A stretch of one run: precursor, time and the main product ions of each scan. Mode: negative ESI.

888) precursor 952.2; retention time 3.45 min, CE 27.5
844.2  3 | 845.1  2 | 853.0  2 | 879.4  1 | 888.8  1 | 892.1  4 | 893.0  2 | 898.1  6 | 898.9  2 | 904.3  3 | 907.2  22 | 908.1  6 | 913.2  28 | 914.1  6 | 919.2  9 | 920.0  2 | 922.2  100 | 923.0  17 | 927.8  53 | 928.6  81 | 934.1  16 | 935.0  2 | 936.9  61 | 937.5  41

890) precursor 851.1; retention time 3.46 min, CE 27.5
739.6  100 | 740.6  13

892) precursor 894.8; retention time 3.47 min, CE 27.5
761.2  2 | 772.3  1 | 773.9  2 | 774.6  3 | 781.1  2 | 782.9  100 | 783.5  77 | 784.2  32 | 787.5  3 | 796.2  4 | 812.4  1 | 815.9  2 | 820.3  1 | 821.4  1 | 822.0  2 | 834.9  5 | 835.6  1 | 841.2  8 | 847.2  3 | 850.1  25 | 856.2  33 | 862.3  11 | 863.4  1 | 864.9  67 | 865.5  39 | 871.1  92 | 872.1  2 | 877.0  14 | 880.1  100

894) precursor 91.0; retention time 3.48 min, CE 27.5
59.0  5 | 70.9  8 | 88.9  4 | 91.1  100

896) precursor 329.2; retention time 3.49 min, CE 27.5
249.1  1 | 253.1  6 | 254.2  2 | 267.2  4 | 271.2  100 | 272.2  16 | 285.3  5 | 286.3  1 | 293.2  2 | 311.2  36 | 312.2  7

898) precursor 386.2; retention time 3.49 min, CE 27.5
225.0  2 | 253.1  2 | 271.1  27 | 272.2  5 | 284.5  6 | 306.1  3 | 307.3  1 | 310.1  1 | 311.1  17 | 312.3  2 | 328.2  100 | 329.3  19 | 341.2  1 | 342.3  7 | 343.1  3 | 354.9  1 | 367.0  2 | 368.3  6 | 369.2  2 | 370.4  1 | 373.3  2

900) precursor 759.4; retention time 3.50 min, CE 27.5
378.0  9 | 404.5  2 | 528.6  5 | 583.2  4 | 591.7  5 | 593.1  5 | 619.4  4 | 663.4  4 | 670.9  2 | 677.1  10 | 696.0  6 | 698.5  3 | 700.7  21 | 703.7  2 | 704.4  13 | 705.1  16 | 710.0  11 | 712.5  2 | 713.9  3 | 715.3  7 | 718.1  2 | 727.5  11 | 732.5  4 | 734.8  6 | 736.5  2 | 739.4  49 | 740.3  6 | 741.3  11 | 743.3  9 | 744.0  100 | 744.7  15 | 745.6  5 | 746.4  20 | 748.2  56 | 749.1  10 | 750.3  24

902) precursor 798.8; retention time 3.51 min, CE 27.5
426.4  2 | 451.4  4 | 506.9  2 | 558.5  2 | 576.0  2 | 642.2  2 | 680.1  10 | 693.5  5 | 694.4  4 | 702.4  3 | 705.9  3 | 708.4  14 | 709.8  11 | 710.6  6 | 728.3  3 | 738.8  31 | 739.6  5 | 743.6  44 | 751.6  3 | 754.1  5 | 760.5  10 | 761.3  4 | 765.2  100 | 766.0  18 | 766.7  2 | 769.8  2 | 775.6  16 | 776.6  6 | 779.3  12 | 780.5  3 | 781.5  3 | 782.9  25 | 783.9  2 | 785.3  6 | 786.7  3 | 787.5  3

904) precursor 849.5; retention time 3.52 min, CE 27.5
516.7  2 | 627.4  1 | 641.8  1 | 700.6  1 | 708.7  7 | 709.8  1 | 730.4  1 | 739.3  10 | 756.1  1 | 760.9  13 | 766.5  3 | 775.7  8 | 776.7  1 | 785.3  1 | 789.6  6 | 790.3  4 | 794.3  19 | 794.9  7 | 803.5  2 | 807.2  1 | 811.6  12 | 812.4  1 | 815.5  4 | 816.2  100 | 817.1  6 | 818.1  3 | 819.3  1 | 826.6  2 | 827.3  1 | 831.0  1 | 836.1  1

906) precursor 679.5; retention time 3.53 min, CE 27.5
269.3  1 | 462.0  3 | 472.2  8 | 506.8  4 | 507.5  2 | 510.7  2 | 511.4  1 | 516.7  15 | 517.6  2 | 608.9  4 | 609.7  2 | 625.1  2 | 626.2  1 | 629.8  2 | 632.2  1 | 635.3  6 | 642.4  1 | 643.3  2 | 644.3  1 | 646.0  1 | 647.5  2 | 648.2  2 | 649.2  15 | 651.6  2 | 652.7  100 | 654.0  3 | 656.5  2 | 660.5  2 | 661.3  1

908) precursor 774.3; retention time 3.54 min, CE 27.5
483.9  2 | 553.3  1 | 702.1  1 | 708.4  1 | 709.4  1 | 714.7  1 | 717.2  6 | 725.9  6 | 754.1  26 | 754.9  3 | 758.1  43 | 758.7  100 | 760.5  3 | 761.2  5 | 762.9  16

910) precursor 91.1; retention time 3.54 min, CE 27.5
59.0  5 | 71.0  10 | 88.9  5 | 91.0  100

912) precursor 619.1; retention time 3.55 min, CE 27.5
216.1  1 | 314.1  1 | 420.1  2 | 445.1  2 | 447.4  2 | 448.3  2 | 477.9  8 | 483.8  4 | 541.6  1 | 555.2  2 | 572.6  3 | 574.5  2 | 576.6  1 | 586.1  4 | 595.2  4 | 595.8  1 | 600.1  1 | 601.5  2 | 603.1  11 | 604.0  2 | 606.7  100 | 607.4  11 | 609.8  7 | 610.6  4

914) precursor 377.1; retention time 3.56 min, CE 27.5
243.1  3 | 244.1  6 | 297.1  100 | 298.2  22 | 314.3  1 | 332.1  21 | 333.1  4 | 344.2  1 | 358.1  2 | 359.1  2

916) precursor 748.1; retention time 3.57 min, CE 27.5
329.7  1 | 395.7  2 | 435.8  1 | 507.1  2 | 517.0  11 | 526.3  2 | 625.1  2 | 660.4  3 | 662.4  3 | 667.0  15 | 668.1  3 | 689.2  23 | 692.3  7 | 693.0  6 | 696.1  3 | 698.9  6 | 699.7  5 | 703.3  100 | 704.2  18 | 708.7  6 | 710.1  38 | 711.0  9 | 711.8  2 | 714.2  58 | 714.8  85 | 716.7  4 | 719.4  4 | 721.6  5 | 722.7  2 | 728.2  10 | 729.2  2 | 732.4  87 | 734.3  4 | 736.1  3 | 737.1  46 | 738.4  2

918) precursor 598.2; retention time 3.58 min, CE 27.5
436.0  2 | 444.4  2 | 459.1  3 | 462.4  1 | 472.3  3 | 473.7  1 | 500.7  1 | 507.0  10 | 507.8  2 | 511.1  3 | 516.9  56 | 517.7  1 | 531.1  1 | 554.0  2 | 559.2  5 | 559.8  4 | 562.7  58 | 563.3  5 | 564.5  2 | 566.9  7 | 568.0  4 | 571.5  28 | 572.2  1 | 577.0  2 | 578.1  4 | 578.7  1 | 580.5  3 | 582.4  2 | 583.5  4 | 585.8  100 | 586.8  10 | 589.3  24

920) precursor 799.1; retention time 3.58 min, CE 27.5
660.2  1 | 680.5  1 | 708.4  2 | 709.1  1 | 749.5  5 | 750.3  3 | 753.6  1 | 754.4  58 | 755.3  2 | 756.4  1 | 760.7  14 | 761.8  1 | 765.4  100 | 766.9  3 | 769.5  1 | 775.3  7 | 776.1  7 | 778.7  2 | 779.5  1 | 782.8  4 | 783.5  28 | 784.8  2 | 787.7  22 | 788.5  3

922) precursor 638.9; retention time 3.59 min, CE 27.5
462.3  3 | 472.0  2 | 507.0  4 | 510.7  2 | 516.7  23 | 517.6  5 | 526.4  3 | 527.4  1 | 541.3  2 | 582.6  1 | 586.3  1 | 599.9  9 | 603.4  100 | 606.6  3 | 608.3  4 | 609.2  1 | 612.0  44 | 618.0  11 | 622.5  5 | 623.2  2 | 624.1  2 | 625.2  2 | 626.4  94 | 627.2  2 | 628.9  4 | 629.9  16

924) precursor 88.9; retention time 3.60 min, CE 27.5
88.9  100

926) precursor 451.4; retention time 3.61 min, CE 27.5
225.1  100 | 226.1  12 | 309.3  2 | 324.4  1 | 333.3  3 | 351.2  3 | 352.2  2 | 367.3  12 | 368.4  3 | 433.4  57 | 434.4  13

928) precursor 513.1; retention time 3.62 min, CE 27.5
425.3  1 | 438.2  1 | 450.9  4 | 451.5  100 | 468.5  3 | 469.4  3 | 470.3  1 | 495.1  6 | 495.9  3

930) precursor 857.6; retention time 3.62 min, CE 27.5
746.6  100 | 747.4  17 | 812.7  2

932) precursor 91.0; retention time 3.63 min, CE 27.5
58.9  5 | 71.0  8 | 88.9  4 | 91.0  100

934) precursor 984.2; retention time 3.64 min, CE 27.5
349.2  3 | 604.4  5 | 661.4  8 | 779.7  3 | 822.5  18 | 827.4  5 | 828.4  47 | 829.4  13 | 834.6  15 | 835.3  4 | 855.3  25 | 856.4  6 | 857.9  3 | 861.0  86 | 861.9  23 | 865.5  3 | 866.6  3 | 873.9  38 | 874.6  28 | 882.7  14 | 883.6  3 | 891.6  13 | 908.3  5 | 922.9  6 | 932.5  8 | 939.9  3 | 943.1  4 | 952.7  3 | 961.2  5 | 964.4  6 | 966.4  76 | 967.1  85 | 968.6  4 | 971.6  100 | 972.2  39 | 973.0  9

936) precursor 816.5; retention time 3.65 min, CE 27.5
406.9  3 | 428.7  3 | 456.2  11 | 456.9  7 | 491.2  8 | 492.0  17 | 604.6  20 | 619.4  4 | 661.0  4 | 663.6  4 | 735.0  4 | 737.5  3 | 745.1  3 | 750.2  4 | 757.6  8 | 758.8  3 | 762.2  3 | 763.1  4 | 765.7  4 | 770.5  8 | 771.7  5 | 773.9  4 | 779.9  20 | 785.4  5 | 786.3  12 | 789.6  4 | 793.5  12 | 796.5  41 | 797.2  15 | 799.8  11 | 800.9  100 | 801.9  5 | 802.7  9 | 803.3  20 | 805.3  38 | 807.5  22

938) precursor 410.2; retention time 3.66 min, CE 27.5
127.9  28 | 146.0  2 | 154.1  1 | 219.2  8 | 220.4  1 | 263.1  54 | 264.2  8 | 281.1  49 | 282.3  5 | 329.2  5 | 330.1  1 | 348.2  5 | 365.1  2 | 366.2  4 | 367.1  2 | 374.2  3 | 392.2  100 | 393.3  16

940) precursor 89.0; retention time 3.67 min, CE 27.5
88.0  3 | 89.0  100

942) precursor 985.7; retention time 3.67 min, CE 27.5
609.3  1 | 875.5  1 | 900.8  15 | 901.7  5 | 909.7  64 | 910.6  18 | 911.6  2 | 916.9  1 | 917.8  5 | 918.8  7 | 919.9  2 | 926.7  4 | 927.6  4 | 928.5  2 | 941.3  1 | 966.9  100 | 968.0  11 | 975.9  1

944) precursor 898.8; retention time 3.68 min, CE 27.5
780.8  1 | 785.5  2 | 824.7  2 | 839.6  7 | 840.5  4 | 846.1  2 | 847.1  4 | 854.6  11 | 855.5  4 | 861.7  39 | 862.5  6 | 867.4  3 | 868.5  2 | 876.7  100 | 877.6  18 | 883.1  2 | 883.9  4

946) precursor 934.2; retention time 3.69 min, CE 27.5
480.2  1 | 520.7  1 | 539.3  3 | 591.3  7 | 592.3  2 | 593.1  1 | 645.8  3 | 646.5  2 | 647.4  1 | 672.4  1 | 674.7  3 | 675.7  1 | 681.6  37 | 682.5  7 | 683.3  2 | 701.1  7 | 708.7  5 | 710.0  100 | 711.0  22 | 711.7  3 | 758.6  6 | 759.5  2 | 767.4  9 | 768.0  3 | 783.1  2 | 805.2  1 | 823.4  2 | 833.4  1 | 834.2  3 | 840.9  2 | 869.5  3 | 902.6  4 | 915.4  2 | 916.6  2 | 924.7  24 | 925.7  4

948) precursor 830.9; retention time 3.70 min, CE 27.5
334.0  2 | 518.0  4 | 553.7  1 | 642.0  3 | 660.3  1 | 693.5  3 | 699.4  1 | 708.4  8 | 737.5  3 | 738.5  2 | 741.9  13 | 742.9  7 | 748.6  1 | 763.3  4 | 766.7  15 | 768.4  2 | 770.9  100 | 771.6  40 | 775.5  37 | 776.2  2 | 784.9  2 | 786.9  1 | 788.0  7 | 792.5  3 | 793.2  3 | 797.3  33 | 797.9  5 | 798.8  2 | 801.8  2 | 805.7  1 | 806.9  4 | 807.9  3 | 809.2  5 | 815.3  14 | 817.5  4 | 818.7  2

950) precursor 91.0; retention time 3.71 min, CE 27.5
59.0  5 | 71.0  6 | 89.1  3 | 90.9  100

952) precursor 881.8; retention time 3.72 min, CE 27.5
642.3  2 | 660.4  1 | 693.8  1 | 700.2  1 | 708.4  7 | 709.5  2 | 758.5  2 | 766.5  6 | 775.6  3 | 776.5  1 | 788.1  2 | 792.9  33 | 817.4  3 | 821.7  39 | 822.3  17 | 823.0  2 | 826.5  24 | 827.3  4 | 832.8  1 | 841.0  1 | 843.5  13 | 844.5  3 | 847.5  3 | 848.2  100 | 849.2  3 | 852.4  1 | 868.0  4 | 868.8  2 | 871.5  2

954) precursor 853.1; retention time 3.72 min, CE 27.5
462.5  3 | 507.8  2 | 650.5  2 | 660.0  4 | 693.1  2 | 694.0  2 | 699.8  3 | 708.6  11 | 709.6  9 | 718.6  2 | 757.5  3 | 760.2  4 | 764.1  13 | 764.8  2 | 766.2  4 | 767.1  3 | 775.6  15 | 776.4  4 | 788.2  2 | 793.1  5 | 797.7  18 | 798.4  8 | 807.1  2 | 809.4  2 | 810.3  6 | 814.8  32 | 815.5  14 | 818.9  9 | 819.6  100 | 820.4  18 | 821.2  2 | 824.0  3 | 836.5  2 | 839.5  6 | 840.5  2 | 841.4  3

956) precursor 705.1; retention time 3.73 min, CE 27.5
309.2  2 | 385.3  2 | 428.6  1 | 458.2  2 | 462.6  9 | 466.8  5 | 471.9  2 | 472.6  8 | 478.3  5 | 482.3  1 | 508.0  3 | 516.9  8 | 526.2  3 | 542.2  1 | 549.7  2 | 584.5  2 | 594.8  2 | 630.5  2 | 634.0  3 | 643.1  2 | 657.3  8 | 661.0  36 | 672.1  3 | 674.1  3 | 675.0  14 | 678.4  100 | 679.3  7 | 681.4  4 | 682.8  4 | 684.7  2 | 686.2  1 | 687.2  2 | 688.2  2 | 689.2  2 | 694.2  6 | 695.2  2

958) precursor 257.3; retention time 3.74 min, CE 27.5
195.2  53 | 196.2  7 | 239.1  100 | 240.2  14

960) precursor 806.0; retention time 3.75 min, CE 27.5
522.4  1 | 717.0  3 | 718.1  1 | 726.0  1 | 772.6  1 | 778.5  1 | 783.6  2 | 786.2  9 | 786.9  7 | 790.5  100 | 791.6  5 | 794.9  2

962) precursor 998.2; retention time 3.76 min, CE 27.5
648.5  4 | 710.2  9 | 711.2  4 | 718.7  2 | 719.3  7 | 720.3  5 | 737.2  3 | 738.4  4 | 739.0  5 | 739.8  3 | 745.6  36 | 746.6  8 | 765.1  7 | 773.1  10 | 774.1  100 | 775.1  17 | 775.7  3 | 823.1  10 | 831.5  6 | 832.2  6 | 833.1  3 | 869.4  4 | 888.7  2 | 896.7  3 | 897.5  5 | 898.1  3 | 899.1  4 | 904.7  3 | 960.3  2 | 960.9  7 | 966.9  4 | 975.2  3 | 979.6  7 | 980.9  4 | 983.5  2 | 988.6  17

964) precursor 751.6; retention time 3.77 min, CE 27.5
435.8  2 | 472.3  4 | 506.8  8 | 516.9  14 | 558.7  2 | 625.4  2 | 641.3  2 | 660.3  3 | 672.2  2 | 674.2  10 | 675.2  2 | 680.2  4 | 687.3  3 | 691.4  4 | 696.2  43 | 696.9  6 | 702.3  11 | 705.1  2 | 707.0  65 | 708.3  10 | 709.3  2 | 713.3  11 | 714.1  4 | 718.1  100 | 719.2  4 | 725.4  5 | 726.0  2 | 731.2  7 | 732.2  3 | 734.7  5 | 736.0  74 | 736.9  9 | 737.9  3 | 739.2  6 | 740.5  10 | 741.2  3

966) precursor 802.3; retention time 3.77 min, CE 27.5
462.0  1 | 507.1  3 | 516.7  2 | 660.6  2 | 687.1  5 | 688.2  2 | 693.4  1 | 708.6  10 | 709.7  2 | 738.2  1 | 740.9  1 | 751.5  2 | 753.2  5 | 754.0  2 | 757.8  49 | 758.5  6 | 760.5  1 | 764.4  16 | 765.3  2 | 766.5  7 | 768.8  100 | 769.6  2 | 773.1  1 | 775.6  37 | 776.5  5 | 779.7  6 | 780.5  3 | 782.8  1 | 783.6  2 | 786.5  21 | 787.1  18 | 787.7  1 | 790.0  2 | 791.1  13

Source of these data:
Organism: Rattus norvegicus
Mass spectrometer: Thermo Q Exactive Orbitrap
Study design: Study of cerebral metabolite pools in rat brain after acute cocaine injection and after withdrawal following repeated cocaine, compared with controls.
Sample: material: brain tissue; method: negative mode, reversed phase C18-PFP; chromatography: Reversed phase; ACE Excel 2 C18-PFP (100 x 2.1mm, 2um)
Study: Cocaine administration and withdrawal
Repository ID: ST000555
